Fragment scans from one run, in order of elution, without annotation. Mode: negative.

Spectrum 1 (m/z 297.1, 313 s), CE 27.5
'183.0' '100'
'253.2' '22'
'297.1' '15'
'183.9' '13'
'198.0' '8'
'139.1' '6'
'155.1' '5'
'233.2' '5'
'170.0' '4'
'212.0' '4'
'197.0' '4'
'240.0' '2'
'226.1' '2'
'225.0' '2'
'279.3' '2'
'254.2' '2'

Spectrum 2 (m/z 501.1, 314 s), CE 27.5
'501.2' '100'
'379.1' '23'
'380.1' '15'
'249.2' '9'
'250.2' '8'
'483.2' '4'
'381.1' '2'
'457.4' '2'
'272.2' '2'
'459.1' '2'
'212.1' '1'
'484.2' '1'
'304.1' '1'
'473.1' '1'
'297.1' '1'
'460.3' '1'
'213.0' '1'
'211.1' '1'
'474.1' '1'
'456.0' '1'
'305.1' '1'

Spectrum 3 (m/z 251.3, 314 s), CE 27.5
'206.2' '100'
'205.3' '15'
'232.2' '13'
'207.3' '9'
'248.1' '6'
'152.1' '3'
'233.1' '3'
'230.1' '2'

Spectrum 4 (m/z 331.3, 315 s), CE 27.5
'313.2' '100'
'314.2' '24'
'331.2' '4'

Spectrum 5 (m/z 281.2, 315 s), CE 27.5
'263.1' '100'
'281.3' '86'
'264.3' '29'
'245.3' '6'
'237.3' '5'
'261.1' '4'
'195.0' '3'
'265.3' '3'
'183.2' '3'
'202.9' '3'
'96.9' '2'
'250.6' '2'

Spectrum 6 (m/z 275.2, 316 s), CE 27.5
'231.2' '100'
'177.1' '13'
'257.2' '6'

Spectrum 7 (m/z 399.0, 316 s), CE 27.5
'355.1' '100'
'371.3' '54'
'284.9' '24'
'327.3' '23'
'257.1' '10'
'343.2' '8'
'298.2' '4'
'313.2' '3'
'314.2' '3'
'311.2' '2'

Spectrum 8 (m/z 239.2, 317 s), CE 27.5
'239.2' '100'
'221.3' '23'
'222.3' '3'
'194.2' '1'
'134.9' '1'
'196.2' '1'

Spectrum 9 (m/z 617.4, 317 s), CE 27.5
'437.2' '100'
'301.2' '85'
'315.1' '70'
'240.9' '39'
'257.2' '22'
'438.2' '17'
'302.2' '16'
'316.0' '7'
'258.3' '4'
'223.1' '4'
'333.2' '3'
'455.3' '2'

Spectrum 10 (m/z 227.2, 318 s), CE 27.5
'227.1' '100'
'209.1' '3'

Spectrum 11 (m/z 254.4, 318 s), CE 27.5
'254.4' '100'
'238.0' '44'
'234.3' '43'
'197.2' '22'
'211.1' '13'
'235.3' '11'
'209.1' '7'
'239.1' '6'
'233.4' '4'
'225.1' '1'

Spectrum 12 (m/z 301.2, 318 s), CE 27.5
'257.2' '100'
'203.2' '5'
'283.2' '3'

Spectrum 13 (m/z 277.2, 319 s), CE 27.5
'233.1' '100'
'259.1' '25'
'234.2' '7'
'257.2' '5'
'179.1' '5'
'260.2' '4'
'261.2' '3'

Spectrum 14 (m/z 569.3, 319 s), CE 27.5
'253.2' '100'
'389.2' '74'
'315.0' '53'
'241.0' '45'
'390.3' '13'
'254.2' '13'
'223.1' '5'
'316.1' '4'
'242.0' '3'

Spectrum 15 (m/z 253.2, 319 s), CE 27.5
'253.2' '100'
'235.3' '14'
'236.4' '3'
'82.9' '2'
'96.9' '1'
'234.3' '1'
'233.3' '1'
'155.2' '1'

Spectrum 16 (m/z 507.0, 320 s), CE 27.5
'279.2' '100'
'389.4' '20'
'489.3' '12'
'361.3' '10'
'253.0' '10'
'477.3' '10'
'153.0' '5'
'325.1' '4'
'308.6' '4'
'227.0' '4'
'280.3' '4'
'265.2' '4'
'421.3' '4'
'433.1' '3'
'352.2' '3'
'351.0' '3'
'416.3' '3'
'419.4' '3'
'390.3' '2'
'461.6' '2'
'462.9' '2'
'365.3' '2'
'281.1' '2'
'295.6' '2'

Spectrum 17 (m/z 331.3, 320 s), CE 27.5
'313.3' '100'
'314.3' '14'
'331.3' '3'

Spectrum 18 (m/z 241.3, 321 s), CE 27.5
'241.2' '100'
'223.2' '6'
'224.1' '1'

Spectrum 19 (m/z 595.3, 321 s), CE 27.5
'279.2' '100'
'415.1' '76'
'315.0' '49'
'240.9' '42'
'280.3' '13'
'416.2' '11'
'223.0' '4'
'316.1' '3'
'433.3' '3'
'242.0' '2'

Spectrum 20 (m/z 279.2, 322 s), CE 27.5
'261.2' '100'
'262.3' '11'
'259.3' '4'
'243.1' '3'
'279.2' '2'
'234.3' '2'

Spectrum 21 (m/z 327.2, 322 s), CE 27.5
'283.3' '100'
'191.2' '8'
'284.3' '3'
'229.2' '3'

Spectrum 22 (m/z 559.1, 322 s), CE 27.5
'427.4' '100'
'428.4' '17'
'279.2' '4'
'514.7' '3'
'540.9' '3'
'529.5' '2'
'537.3' '2'

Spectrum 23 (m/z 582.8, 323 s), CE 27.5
'279.2' '100'
'280.2' '12'

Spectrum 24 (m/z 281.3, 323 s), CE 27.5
'262.2' '100'
'263.3' '6'
'260.2' '6'
'244.2' '3'
'183.1' '3'
'211.0' '3'
'264.4' '3'
'96.9' '2'

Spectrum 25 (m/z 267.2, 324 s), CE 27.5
'267.2' '100'
'249.3' '53'
'250.3' '10'
'97.0' '3'
'95.0' '2'
'221.5' '2'
'205.3' '2'
'125.0' '1'

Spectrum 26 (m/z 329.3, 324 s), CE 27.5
'285.3' '100'
'286.2' '13'
'231.2' '8'
'311.3' '5'
'251.2' '3'

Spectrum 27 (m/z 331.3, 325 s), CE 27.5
'286.3' '100'
'313.2' '85'
'314.4' '17'
'285.4' '12'
'287.3' '10'
'232.2' '8'
'331.3' '3'

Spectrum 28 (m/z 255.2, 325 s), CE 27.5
'255.2' '100'
'237.2' '13'
'238.2' '2'

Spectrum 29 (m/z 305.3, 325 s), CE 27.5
'261.2' '100'
'287.3' '26'
'262.3' '10'
'303.2' '7'
'288.2' '6'
'207.2' '6'
'260.2' '4'
'285.3' '3'
'289.2' '2'

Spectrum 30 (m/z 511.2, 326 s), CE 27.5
'255.3' '100'
'282.2' '11'
'281.4' '7'
'227.0' '7'
'423.3' '5'
'493.2' '4'
'283.2' '4'
'308.1' '3'
'467.3' '3'
'477.9' '3'
'480.5' '2'
'479.6' '2'
'466.2' '2'
'496.3' '2'

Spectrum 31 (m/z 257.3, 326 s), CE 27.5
'238.2' '100'
'257.4' '71'
'239.3' '14'

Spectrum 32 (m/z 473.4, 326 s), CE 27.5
'473.4' '100'
'457.3' '73'
'205.2' '60'
'458.3' '55'
'267.1' '17'
'443.3' '13'
'459.3' '12'
'206.2' '9'
'444.4' '4'
'401.2' '3'
'416.3' '2'
'268.0' '2'
'415.3' '2'

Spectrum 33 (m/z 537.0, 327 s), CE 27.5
'336.4' '100'
'506.5' '100'
'311.4' '57'
'310.4' '39'
'504.6' '31'
'507.6' '30'
'207.1' '20'
'352.3' '19'
'337.5' '18'
'293.4' '15'
'505.5' '15'
'403.3' '12'
'488.5' '11'
'297.3' '11'
'405.4' '9'
'518.4' '8'
'474.4' '7'
'312.4' '7'
'353.4' '6'
'283.4' '6'
'308.3' '6'
'181.2' '6'
'489.5' '5'
'519.5' '4'
'225.0' '4'
'282.2' '4'
'404.3' '3'
'309.4' '3'

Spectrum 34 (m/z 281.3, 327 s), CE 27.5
'281.2' '100'
'263.2' '82'
'264.2' '8'
'97.1' '3'
'261.3' '3'

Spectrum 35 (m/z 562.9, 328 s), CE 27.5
'532.6' '100'
'533.5' '96'
'325.3' '83'
'297.2' '57'
'545.5' '27'
'506.4' '21'
'311.5' '19'
'531.9' '16'
'429.4' '15'
'338.6' '13'
'222.9' '11'
'505.3' '11'
'520.7' '10'
'519.5' '10'
'428.4' '9'
'310.3' '8'
'461.5' '8'
'430.6' '7'
'561.3' '7'
'352.5' '7'
'386.9' '7'
'339.4' '7'
'413.2' '6'
'531.1' '5'
'517.7' '5'
'393.6' '5'
'281.1' '5'
'508.0' '5'

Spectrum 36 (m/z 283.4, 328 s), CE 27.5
'264.2' '100'
'283.3' '14'
'265.3' '8'
'122.9' '7'
'199.2' '3'
'155.1' '3'
'184.3' '2'

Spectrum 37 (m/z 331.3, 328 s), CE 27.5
'313.3' '100'
'314.3' '25'
'287.3' '11'
'331.3' '4'

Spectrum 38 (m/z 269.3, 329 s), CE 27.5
'269.2' '100'
'251.2' '24'
'252.0' '2'
'208.0' '1'

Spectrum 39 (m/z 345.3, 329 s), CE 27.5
'313.4' '100'
'314.3' '9'
'331.3' '4'
'327.3' '3'

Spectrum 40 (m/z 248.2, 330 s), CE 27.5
'230.1' '100'
'231.2' '12'
'205.2' '12'
'174.1' '8'
'248.1' '7'
'233.2' '2'

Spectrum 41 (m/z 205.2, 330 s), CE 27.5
'205.1' '100'
'189.1' '2'

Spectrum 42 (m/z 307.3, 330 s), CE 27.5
'289.2' '100'
'290.3' '26'
'287.4' '6'
'307.3' '4'
'279.2' '2'
'263.2' '2'
'233.4' '2'

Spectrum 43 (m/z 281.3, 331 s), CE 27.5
'263.3' '100'
'281.2' '59'
'262.6' '34'
'264.2' '18'
'237.3' '9'
'183.2' '6'
'253.5' '6'
'261.2' '5'
'209.5' '4'
'168.1' '4'
'265.1' '3'
'236.3' '3'
'249.3' '2'
'143.0' '2'
'192.0' '2'

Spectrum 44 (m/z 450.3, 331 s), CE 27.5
'253.2' '100'
'254.2' '16'
'196.0' '3'

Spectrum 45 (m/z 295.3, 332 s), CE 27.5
'277.2' '100'
'295.3' '71'
'188.9' '46'
'278.4' '28'
'237.2' '27'
'281.3' '17'
'293.2' '16'
'197.1' '14'
'291.3' '14'
'279.4' '13'
'251.3' '11'
'181.1' '11'
'182.9' '11'
'225.2' '10'
'236.0' '10'
'280.3' '9'
'222.4' '8'
'168.9' '8'
'267.1' '8'
'266.2' '7'
'263.3' '7'
'223.3' '7'
'140.9' '7'
'177.0' '6'
'239.0' '6'
'282.3' '6'
'292.4' '5'
'155.0' '5'

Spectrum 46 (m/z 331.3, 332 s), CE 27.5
'313.3' '100'
'314.2' '23'
'331.3' '4'

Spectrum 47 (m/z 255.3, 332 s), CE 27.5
'255.2' '100'
'237.2' '21'
'211.3' '6'
'238.0' '5'
'236.2' '3'
'192.8' '2'
'253.7' '2'
'223.2' '2'
'110.7' '2'
'240.1' '2'
'199.0' '1'
'179.0' '1'
'224.0' '1'
'208.1' '1'
'234.2' '1'
'169.1' '1'
'229.2' '1'
'213.1' '1'
'185.0' '1'
'219.1' '1'
'210.2' '1'
'155.1' '1'
'147.0' '1'
'171.1' '1'
'151.9' '1'
'172.0' '1'
'239.0' '1'
'126.9' '1'

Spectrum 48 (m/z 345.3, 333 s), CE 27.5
'313.3' '100'
'314.3' '16'
'327.2' '4'
'331.3' '4'

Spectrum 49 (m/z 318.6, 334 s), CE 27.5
'298.5' '100'
'297.7' '45'
'299.4' '19'
'273.4' '10'
'318.6' '8'
'289.3' '4'

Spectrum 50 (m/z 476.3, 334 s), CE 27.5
'279.2' '100'
'280.2' '6'

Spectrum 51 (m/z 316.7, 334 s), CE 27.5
'297.5' '100'
'298.4' '17'
'273.4' '4'
'295.3' '3'

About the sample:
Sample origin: Rattus norvegicus
Instrument: Thermo Q Exactive Orbitrap
Preparation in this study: Brain hemisphere flash frozen in liquid nitrogen; reversed phase ACE Excel 2 C18-PFP column (100 x 2.1 mm, 2 um); Thermo Q Exactive Orbitrap, positive and negative modes.
Material: brain tissue
Method: negative mode, reversed phase C18-PFP
Sample: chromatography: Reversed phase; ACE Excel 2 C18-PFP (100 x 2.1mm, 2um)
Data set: Cocaine administration and withdrawal
